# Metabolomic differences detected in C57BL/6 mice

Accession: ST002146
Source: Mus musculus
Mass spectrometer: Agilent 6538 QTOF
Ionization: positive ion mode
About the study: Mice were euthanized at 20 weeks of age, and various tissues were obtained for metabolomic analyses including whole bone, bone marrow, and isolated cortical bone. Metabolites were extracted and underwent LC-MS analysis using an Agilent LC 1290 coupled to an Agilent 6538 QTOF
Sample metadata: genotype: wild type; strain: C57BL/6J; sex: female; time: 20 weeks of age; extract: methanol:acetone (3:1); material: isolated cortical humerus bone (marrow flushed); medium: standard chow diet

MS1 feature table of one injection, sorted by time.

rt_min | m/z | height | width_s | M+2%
22.25 | 291.116 | 1.6e3 | 35 | -
22.25 | 233.072 | 1.5e3 | 26 | -
22.25 | 522.849 | 1.2e3 | 12 | -
22.25 | 128.948 | 1.1e3 | 15 | -
22.27 | 206.890 | 2.5e3 | 42 | -
22.27 | 708.504 | 1.0e3 | 22 | -
22.29 | 301.895 | 1.7e3 | 27 | -
22.29 | 189.134 | 1.6e3 | 37 | -
22.29 | 341.260 | 1.3e3 | 38 | -
22.29 | 365.127 | 1.3e3 | 19 | -
22.32 | 262.129 | 2.1e3 | 45 | -
22.32 | 176.062 | 2.1e3 | 11 | -
22.32 | 563.812 | 1.6e3 | 30 | -
22.32 | 333.144 | 1.5e3 | 19 | -
22.32 | 385.287 | 1.4e3 | 29 | -
22.32 | 427.839 | 1.3e3 | 34 | -
22.32 | 590.826 | 1.2e3 | 12 | -
22.32 | 325.231 | 1.1e3 | 10 | -
22.32 | 659.272 | 1.0e3 | 14 | -
22.34 | 175.118 | 3.2e3 | 18 | -
22.34 | 233.906 | 2.4e3 | 37 | -
22.34 | 116.106 | 2.0e3 | 27 | -
22.34 | 185.887 | 1.8e3 | 30 | -
22.34 | 777.799 | 1.6e3 | 5 | -
22.34 | 464.885 | 1.5e3 | 19 | -
22.34 | 260.942 | 1.3e3 | 38 | -
22.34 | 353.263 | 1.1e3 | 8 | -
22.34 | 160.031 | 1.1e3 | 14 | -
22.36 | 438.187 | 3.0e3 | 38 | -
22.36 | 349.176 | 2.8e3 | 63 | -
22.36 | 410.847 | 1.7e3 | 12 | -
22.36 | 208.886 | 1.7e3 | 52 | -
22.36 | 682.794 | 1.3e3 | 7 | -
22.36 | 750.392 | 1.1e3 | 14 | -
22.39 | 259.108 | 2.7e3 | 86 | -
22.39 | 379.907 | 2.5e3 | 15 | -
22.39 | 252.871 | 2.3e3 | 31 | -
22.39 | 242.846 | 1.7e3 | 16 | -
22.39 | 463.296 | 1.3e3 | 41 | -
22.39 | 600.860 | 1.3e3 | 20 | -
22.39 | 726.811 | 1.3e3 | 11 | -
22.41 | 284.907 | 3.2e3 | 79 | -
22.41 | 556.856 | 2.9e3 | 11 | -
22.41 | 651.864 | 2.0e3 | 15 | -
22.41 | 354.886 | 1.7e3 | 16 | -
22.41 | 658.817 | 1.7e3 | 33 | -
22.41 | 186.907 | 1.5e3 | 38 | -
22.41 | 190.899 | 1.3e3 | 41 | -
22.43 | 270.969 | 5.2e3 | 12 | -
22.43 | 295.147 | 2.9e3 | 29 | -
22.43 | 369.880 | 2.3e3 | 31 | -
22.43 | 666.822 | 2.0e3 | 11 | -
22.43 | 119.123 | 1.6e3 | 19 | -
22.43 | 453.157 | 1.6e3 | 7 | -
22.43 | 344.861 | 1.0e3 | 23 | -
22.45 | 369.252 | 2.3e3 | 14 | -
22.45 | 702.859 | 1.9e3 | 8 | -
22.45 | 353.910 | 1.2e3 | 52 | -
22.45 | 803.813 | 1.2e3 | 7 | -
22.45 | 955.766 | 1.1e3 | 11 | -
22.48 | 404.905 | 3.7e3 | 14 | -
22.48 | 522.594 | 2.5e3 | 40 | -
22.48 | 298.340 | 2.0e3 | 45 | -
22.48 | 355.279 | 1.7e3 | 60 | -
22.48 | 480.834 | 1.6e3 | 79 | -
22.48 | 128.952 | 1.6e3 | 23 | -
22.48 | 326.373 | 1.4e3 | 63 | -
22.48 | 229.138 | 1.3e3 | 40 | -
22.48 | 631.802 | 1.3e3 | 37 | -
22.48 | 149.110 | 1.1e3 | 20 | -
22.48 | 184.108 | 1.1e3 | 26 | -
22.48 | 683.803 | 1.1e3 | 11 | -
22.48 | 495.827 | 1.1e3 | 25 | -
22.48 | 784.759 | 1.0e3 | 7 | -
22.50 | 550.620 | 4.2e3 | 49 | -
22.50 | 437.867 | 2.8e3 | 52 | -
22.50 | 311.923 | 2.6e3 | 52 | -
22.50 | 270.311 | 1.3e3 | 25 | -
22.50 | 920.730 | 1.1e3 | 25 | -
22.52 | 198.125 | 5.5e3 | 23 | -
22.52 | 522.586 | 2.8e3 | 16 | -
22.52 | 616.813 | 1.6e3 | 16 | -
22.52 | 198.993 | 1.4e3 | 18 | -
22.52 | 736.831 | 1.4e3 | 18 | -
22.52 | 887.763 | 1.1e3 | 18 | -
22.52 | 696.640 | 1.1e3 | 20 | -
22.52 | 872.803 | 1.1e3 | 14 | -
22.52 | 494.558 | 1.1e3 | 38 | -
22.54 | 379.913 | 2.5e3 | 18 | -
22.54 | 711.813 | 1.2e3 | 15 | -
22.54 | 1107.703 | 1.1e3 | 29 | -
22.54 | 668.610 | 1.0e3 | 37 | -
22.54 | 1066.728 | 1.0e3 | 8 | -
22.57 | 289.119 | 3.4e3 | 63 | -
22.57 | 573.840 | 2.6e3 | 61 | -
22.57 | 641.825 | 2.5e3 | 65 | -
22.57 | 708.810 | 1.5e3 | 18 | -
22.57 | 329.188 | 1.5e3 | 42 | -
22.57 | 449.352 | 1.5e3 | 19 | -
22.57 | 399.305 | 1.1e3 | 10 | -
22.57 | 439.863 | 1.1e3 | 20 | -
22.57 | 862.765 | 1.0e3 | 10 | -
22.59 | 530.847 | 2.4e3 | 16 | -
22.59 | 282.271 | 2.0e3 | 42 | -
22.59 | 412.844 | 1.9e3 | 27 | -
22.59 | 303.135 | 1.8e3 | 74 | -
22.59 | 699.792 | 1.7e3 | 7 | -
22.59 | 668.853 | 1.6e3 | 12 | -
22.59 | 453.164 | 1.3e3 | 7 | -
22.59 | 575.841 | 1.3e3 | 26 | -
22.59 | 804.819 | 1.3e3 | 7 | -
22.59 | 204.053 | 1.2e3 | 16 | -
22.59 | 656.783 | 1.1e3 | 11 | -
22.59 | 971.733 | 1.1e3 | 19 | -
22.59 | 778.798 | 1.0e3 | 23 | -
22.61 | 215.119 | 3.5e3 | 154 | -
22.61 | 213.139 | 2.4e3 | 42 | -
22.61 | 368.417 | 2.3e3 | 83 | -
22.61 | 332.325 | 2.1e3 | 64 | -
22.64 | 133.956 | 2.8e3 | 37 | -
22.64 | 505.860 | 2.3e3 | 14 | -
22.64 | 231.053 | 1.6e3 | 10 | -
22.64 | 903.755 | 1.2e3 | 12 | -
22.64 | 876.736 | 1.1e3 | 10 | -
22.64 | 643.826 | 1.1e3 | 25 | -
22.64 | 148.932 | 1.0e3 | 25 | -
22.64 | 940.807 | 1.0e3 | 26 | -
22.66 | 447.894 | 4.3e3 | 25 | -
22.66 | 394.876 | 2.5e3 | 52 | -
22.66 | 709.819 | 2.3e3 | 12 | -
22.66 | 421.896 | 2.3e3 | 52 | -
22.66 | 430.382 | 2.0e3 | 71 | -
22.66 | 149.115 | 1.5e3 | 10 | -
22.66 | 955.750 | 1.4e3 | 16 | -
22.66 | 846.792 | 1.4e3 | 18 | -
22.66 | 751.793 | 1.3e3 | 18 | -
22.66 | 319.145 | 1.2e3 | 29 | -
22.66 | 1142.715 | 1.1e3 | 15 | -
22.68 | 447.901 | 4.0e3 | 20 | -
22.68 | 708.800 | 1.7e3 | 22 | -
22.68 | 337.097 | 1.5e3 | 86 | -
22.68 | 267.119 | 1.5e3 | 23 | -
22.68 | 453.157 | 1.4e3 | 14 | -
22.68 | 233.072 | 1.2e3 | 41 | -
22.68 | 388.845 | 1.2e3 | 35 | -
22.68 | 1246.741 | 1.0e3 | 10 | -
22.70 | 557.874 | 2.2e3 | 37 | -
22.70 | 699.783 | 1.1e3 | 15 | -
22.73 | 295.147 | 2.6e3 | 18 | -
22.73 | 116.102 | 2.6e3 | 22 | -
22.73 | 820.772 | 2.0e3 | 20 | -
22.73 | 342.862 | 1.7e3 | 75 | -
22.73 | 228.949 | 1.6e3 | 26 | -
22.73 | 726.802 | 1.4e3 | 12 | -
22.73 | 972.747 | 1.3e3 | 10 | -
22.73 | 198.993 | 1.3e3 | 12 | -
22.73 | 930.766 | 1.2e3 | 33 | -
22.73 | 1039.713 | 1.2e3 | 20 | -
22.75 | 104.958 | 4.3e3 | 31 | -
22.75 | 273.160 | 2.4e3 | 108 | -
22.75 | 505.852 | 2.3e3 | 29 | -
22.75 | 928.736 | 1.5e3 | 26 | -
22.75 | 588.807 | 1.2e3 | 26 | -
22.75 | 304.292 | 1.1e3 | 12 | -
22.75 | 945.719 | 1.1e3 | 27 | -
22.77 | 530.855 | 3.2e3 | 12 | -
22.77 | 312.033 | 1.7e3 | 14 | -
22.77 | 231.058 | 1.7e3 | 12 | -
22.77 | 298.022 | 1.6e3 | 27 | -
22.77 | 111.088 | 1.5e3 | 33 | -
22.77 | 792.749 | 1.4e3 | 8 | -
22.77 | 190.918 | 1.3e3 | 12 | -
22.77 | 203.061 | 1.2e3 | 16 | -
22.77 | 835.760 | 1.1e3 | 38 | -
22.77 | 173.076 | 1.1e3 | 11 | -
22.79 | 666.831 | 2.7e3 | 26 | -
22.79 | 161.101 | 2.0e3 | 15 | -
22.79 | 860.744 | 1.9e3 | 50 | -
22.79 | 804.829 | 1.6e3 | 8 | -
22.79 | 1092.714 | 1.1e3 | 11 | -
22.79 | 387.229 | 1.0e3 | 12 | -
22.82 | 709.810 | 2.8e3 | 8 | -
22.82 | 530.847 | 2.7e3 | 8 | -
22.82 | 116.106 | 2.7e3 | 15 | -
22.82 | 489.882 | 2.5e3 | 53 | -
22.82 | 462.870 | 2.3e3 | 15 | -
22.82 | 548.818 | 1.8e3 | 42 | -
22.82 | 447.283 | 1.5e3 | 45 | -
22.82 | 180.147 | 1.4e3 | 11 | -
22.82 | 228.265 | 1.4e3 | 20 | -
22.82 | 1076.750 | 1.3e3 | 18 | -
22.82 | 1064.708 | 1.2e3 | 71 | -
22.82 | 1236.731 | 1.1e3 | 8 | -
22.82 | 1051.755 | 1.1e3 | 10 | -
22.82 | 1126.777 | 1.1e3 | 10 | -
22.84 | 802.797 | 2.3e3 | 14 | -
22.84 | 306.158 | 1.3e3 | 48 | -
22.84 | 449.352 | 1.1e3 | 14 | -
22.86 | 104.104 | 5.5e3 | 46 | -
22.86 | 162.992 | 4.4e3 | 44 | -
